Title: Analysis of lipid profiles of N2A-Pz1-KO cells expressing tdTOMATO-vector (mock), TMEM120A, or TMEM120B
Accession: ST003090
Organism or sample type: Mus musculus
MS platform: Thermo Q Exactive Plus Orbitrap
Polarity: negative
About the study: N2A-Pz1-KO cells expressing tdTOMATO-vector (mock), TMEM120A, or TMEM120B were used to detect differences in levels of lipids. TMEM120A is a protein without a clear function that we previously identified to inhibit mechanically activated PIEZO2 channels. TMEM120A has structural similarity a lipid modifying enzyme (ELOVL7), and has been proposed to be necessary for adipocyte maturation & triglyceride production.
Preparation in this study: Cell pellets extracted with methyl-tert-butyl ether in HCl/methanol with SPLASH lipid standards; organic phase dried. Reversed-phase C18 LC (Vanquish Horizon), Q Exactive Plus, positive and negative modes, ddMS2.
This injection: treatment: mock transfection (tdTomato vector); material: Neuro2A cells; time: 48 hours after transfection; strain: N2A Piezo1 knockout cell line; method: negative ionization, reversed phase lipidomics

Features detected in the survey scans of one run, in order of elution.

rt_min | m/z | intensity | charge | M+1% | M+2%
11.05 | 339.2093 | 1.5e5 | - | - | -
11.05 | 453.3004 | 9.1e4 | - | - | -
11.05 | 425.2692 | 9.1e4 | - | - | -
11.05 | 417.2675 | 6.7e4 | - | - | -
11.05 | 477.3698 | 4.8e4 | - | - | -
11.05 | 243.2240 | 4.5e4 | - | - | -
11.05 | 348.2234 | 4.4e4 | - | - | -
11.06 | 386.3272 | 1.4e5 | - | - | -
11.06 | 629.4548 | 9.7e4 | - | - | -
11.06 | 317.2063 | 8.2e4 | - | - | -
11.06 | 463.2850 | 7.1e4 | - | - | -
11.06 | 418.2313 | 6.9e4 | - | - | -
11.06 | 746.4648 | 6.6e4 | - | - | -
11.06 | 339.1884 | 5.6e4 | - | - | -
11.06 | 207.0308 | 5.1e4 | - | - | -
11.06 | 453.2678 | 4.9e4 | - | - | -
11.07 | 663.4576 | 3.3e5 | - | - | -
11.07 | 383.2646 | 2.8e5 | - | - | -
11.07 | 325.2381 | 1.3e5 | - | - | -
11.07 | 401.2695 | 1.2e5 | - | - | -
11.07 | 407.2644 | 1.1e5 | - | - | -
11.07 | 827.4656 | 1.0e5 | - | - | -
11.07 | 446.2133 | 9.8e4 | - | - | -
11.07 | 338.1946 | 4.9e4 | - | - | -
11.07 | 437.2220 | 4.8e4 | - | - | -
11.08 | 315.2093 | 2.5e5 | - | - | -
11.08 | 520.3404 | 1.1e5 | - | - | -
11.08 | 581.3651 | 9.5e4 | - | - | -
11.08 | 511.2261 | 8.0e4 | - | - | -
11.08 | 433.2432 | 7.8e4 | - | - | -
11.08 | 375.2740 | 7.8e4 | - | - | -
11.08 | 608.2482 | 7.7e4 | - | - | -
11.08 | 325.2745 | 7.6e4 | - | - | -
11.08 | 688.4625 | 6.3e4 | - | - | -
11.08 | 602.3436 | 5.5e4 | - | - | -
11.08 | 695.5844 | 4.6e4 | - | - | -
11.09 | 364.2101 | 2.4e5 | - | - | -
11.09 | 399.2205 | 1.9e5 | 1 | 27 | -
11.09 | 339.2538 | 1.8e5 | - | - | -
11.09 | 467.2384 | 1.6e5 | - | - | -
11.09 | 357.2451 | 1.1e5 | - | - | -
11.09 | 424.2547 | 7.9e4 | - | - | -
11.09 | 482.2541 | 7.5e4 | - | - | -
11.09 | 424.2728 | 7.1e4 | - | - | -
11.09 | 427.3043 | 7.0e4 | - | - | -
11.09 | 593.2292 | 4.4e4 | - | - | -
11.10 | 419.2275 | 2.8e5 | - | - | -
11.10 | 347.2200 | 1.3e5 | - | - | -
11.10 | 342.2493 | 1.1e5 | - | - | -
11.10 | 282.2397 | 1.1e5 | - | - | -
11.10 | 361.1913 | 8.4e4 | - | - | -
11.10 | 587.2574 | 7.5e4 | - | - | -
11.10 | 211.1339 | 7.3e4 | - | - | -
11.10 | 965.6845 | 6.9e4 | - | - | -
11.10 | 297.0046 | 5.0e4 | - | - | -
11.10 | 457.2562 | 4.7e4 | - | - | -
11.10 | 280.0871 | 4.5e4 | - | - | -
11.11 | 606.3770 | 2.0e5 | - | - | -
11.11 | 337.1913 | 1.7e5 | - | - | -
11.11 | 455.2606 | 8.7e4 | - | - | -
11.11 | 447.2514 | 8.6e4 | - | - | -
11.11 | 341.2064 | 7.1e4 | - | - | -
11.11 | 459.2128 | 6.1e4 | - | - | -
11.11 | 387.2528 | 5.6e4 | - | - | -
11.11 | 766.4898 | 5.3e4 | 1 | 67 | -
11.11 | 341.3057 | 5.1e4 | - | - | -
11.11 | 419.1944 | 1.2e5 | - | - | -
11.11 | 363.2424 | 1.1e5 | - | - | -
11.11 | 270.2520 | 1.0e5 | - | - | -
11.11 | 429.2232 | 9.8e4 | - | - | -
11.11 | 396.2178 | 8.1e4 | - | - | -
11.11 | 491.3586 | 8.1e4 | - | - | -
11.11 | 828.4689 | 5.0e4 | - | - | -
11.11 | 398.2764 | 5.0e4 | - | - | -
11.11 | 387.3306 | 4.4e4 | - | - | -
11.12 | 441.3219 | 1.3e5 | 1 | 40 | -
11.12 | 809.5397 | 1.0e5 | - | - | -
11.12 | 207.9944 | 5.9e4 | - | - | -
11.12 | 280.3857 | 4.7e4 | - | - | -
11.12 | 541.2157 | 4.3e4 | - | - | -
11.12 | 213.0154 | 4.3e4 | - | - | -
11.12 | 445.2241 | 4.1e4 | - | - | -
11.13 | 423.2514 | 2.3e5 | - | - | -
11.13 | 279.0827 | 1.0e5 | - | - | -
11.13 | 558.3564 | 9.6e4 | - | - | -
11.13 | 607.3804 | 6.3e4 | - | - | -
11.13 | 372.2610 | 5.4e4 | - | - | -
11.13 | 421.1916 | 5.3e4 | - | - | -
11.13 | 293.1792 | 5.1e4 | - | - | -
11.13 | 277.1445 | 4.8e4 | - | - | -
11.13 | 215.0925 | 4.4e4 | - | - | -
11.14 | 610.4091 | 3.3e5 | 1 | 38 | -
11.14 | 291.2328 | 2.4e5 | 1 | 19 | -
11.14 | 313.2204 | 7.3e4 | - | - | -
11.14 | 445.2448 | 4.9e4 | - | - | -
11.14 | 669.2603 | 4.9e4 | - | - | -
11.14 | 236.0415 | 4.4e4 | - | - | -
11.15 | 808.5361 | 1.7e5 | - | - | -
11.15 | 692.4130 | 7.8e4 | - | - | -
11.15 | 689.2493 | 7.1e4 | 1 | 31 | -
11.15 | 237.0410 | 5.9e4 | - | - | -
11.15 | 204.9423 | 4.9e4 | - | - | -
11.17 | 447.3325 | 2.0e5 | 1 | 27 | -
11.17 | 252.0015 | 8.1e4 | - | - | -
11.18 | 375.3115 | 5.3e4 | - | - | -
11.18 | 261.0243 | 4.3e4 | - | - | -
11.18 | 422.2928 | 6.5e4 | - | - | -
11.18 | 237.0379 | 4.1e4 | - | - | -
11.19 | 507.3688 | 6.6e4 | - | - | -
11.20 | 461.3481 | 1.1e5 | 1 | 30 | -
11.20 | 652.4192 | 6.7e4 | - | - | -
11.20 | 234.9758 | 4.1e4 | - | - | -
11.21 | 373.2573 | 1.0e5 | - | - | -
11.21 | 927.5389 | 4.7e4 | - | - | -
11.21 | 320.9968 | 4.1e4 | - | - | -
11.22 | 349.2358 | 1.1e5 | - | - | -
11.24 | 493.2545 | 8.2e4 | - | - | -
11.24 | 204.0359 | 7.3e4 | - | - | -
11.24 | 296.0082 | 4.8e4 | - | - | -
11.24 | 435.2730 | 2.5e5 | 1 | 24 | -
11.24 | 291.0072 | 1.2e5 | - | - | -
11.24 | 434.2766 | 1.2e5 | - | - | -
11.24 | 463.3638 | 8.1e4 | - | - | -
11.24 | 551.0316 | 6.2e4 | - | - | -
11.25 | 493.3356 | 4.4e4 | - | - | -
11.26 | 441.2029 | 5.3e4 | - | - | -
11.27 | 469.0290 | 1.7e5 | 1 | 14 | -
11.27 | 508.3405 | 1.7e5 | 1 | 30 | -
11.28 | 411.2515 | 2.4e5 | 1 | 27 | -
11.28 | 636.4245 | 2.0e5 | - | - | -
11.29 | 367.0385 | 1.3e5 | - | - | -
11.30 | 285.0354 | 1.9e5 | - | - | -
11.30 | 206.0070 | 8.1e4 | - | - | -
11.30 | 455.0134 | 6.4e4 | - | - | -
11.30 | 265.0482 | 5.2e4 | - | - | -
11.31 | 387.2729 | 8.5e4 | - | - | -
11.31 | 792.5052 | 6.0e4 | - | - | -
11.32 | 637.4280 | 8.9e4 | - | - | -
11.32 | 943.3791 | 6.1e4 | - | - | -
11.32 | 669.4578 | 4.4e4 | - | - | -
11.32 | 340.2030 | 4.1e4 | - | - | -
11.33 | 389.2888 | 1.7e5 | - | - | -
11.33 | 268.2283 | 1.6e5 | - | - | -
11.33 | 563.2576 | 7.4e4 | - | - | -
11.33 | 487.2262 | 7.1e4 | - | - | -
11.33 | 388.2922 | 6.4e4 | - | - | -
11.33 | 425.2363 | 4.6e4 | - | - | -
11.33 | 496.9725 | 4.5e4 | - | - | -
11.34 | 250.1450 | 1.6e5 | - | - | -
11.34 | 481.2543 | 1.3e5 | - | - | -
11.34 | 365.2670 | 1.1e5 | - | - | -
11.34 | 239.1287 | 1.1e5 | - | - | -
11.34 | 429.3006 | 9.2e4 | - | - | -
11.34 | 706.4675 | 7.4e4 | - | - | -
11.35 | 421.1052 | 7.5e4 | - | - | -
11.35 | 365.3057 | 7.4e4 | - | - | -
11.36 | 339.2420 | 1.7e5 | - | - | -
11.36 | 374.2765 | 1.3e5 | - | - | -
11.36 | 698.3638 | 1.0e5 | - | - | -
11.36 | 422.2135 | 1.0e5 | - | - | -
11.36 | 780.4696 | 8.9e4 | - | - | -
11.36 | 665.2476 | 8.2e4 | - | - | -
11.36 | 419.1083 | 8.0e4 | - | - | -
11.36 | 607.4700 | 7.6e4 | - | - | -
11.36 | 213.1495 | 7.2e4 | - | - | -
11.36 | 225.1496 | 7.0e4 | - | - | -
11.37 | 617.4646 | 1.5e5 | - | - | -
11.37 | 307.2551 | 1.3e5 | - | - | -
11.37 | 331.2552 | 1.3e5 | - | - | -
11.37 | 405.2232 | 1.0e5 | - | - | -
11.37 | 232.0853 | 7.9e4 | - | - | -
11.37 | 255.2762 | 3.3e5 | - | - | -
11.37 | 502.2451 | 2.6e5 | - | - | -
11.37 | 345.2815 | 1.8e5 | - | - | -
11.38 | 352.2192 | 1.4e5 | - | - | -
11.38 | 326.1874 | 1.2e5 | - | - | -
11.38 | 293.2065 | 1.2e5 | - | - | -
11.38 | 768.5419 | 1.2e5 | - | - | -
11.38 | 431.3369 | 1.1e5 | - | - | -
11.39 | 220.0267 | 3.4e5 | - | - | -
11.39 | 482.3354 | 1.6e5 | - | - | -
11.39 | 413.2219 | 1.5e5 | - | - | -
11.39 | 474.2711 | 1.5e5 | - | - | -
11.39 | 220.9905 | 1.3e5 | - | - | -
11.40 | 614.5446 | 2.5e5 | - | - | -
11.40 | 811.6788 | 2.4e5 | - | - | -
11.40 | 432.2597 | 1.9e5 | - | - | -
11.40 | 216.0383 | 1.8e5 | - | - | -
11.40 | 561.4884 | 1.7e5 | - | - | -
11.41 | 395.1944 | 2.0e5 | - | - | -
11.41 | 256.3671 | 1.9e5 | - | - | -
11.41 | 535.3425 | 1.7e5 | - | - | -
11.41 | 306.0448 | 1.6e5 | - | - | -
11.41 | 305.0486 | 1.2e5 | - | - | -
11.41 | 341.2501 | 1.1e5 | - | - | -
11.41 | 475.2675 | 8.8e4 | - | - | -
11.41 | 713.4362 | 8.8e4 | - | - | -
11.42 | 393.2676 | 2.6e5 | - | - | -
11.42 | 313.1914 | 2.3e5 | - | - | -
11.42 | 219.0301 | 1.7e5 | - | - | -
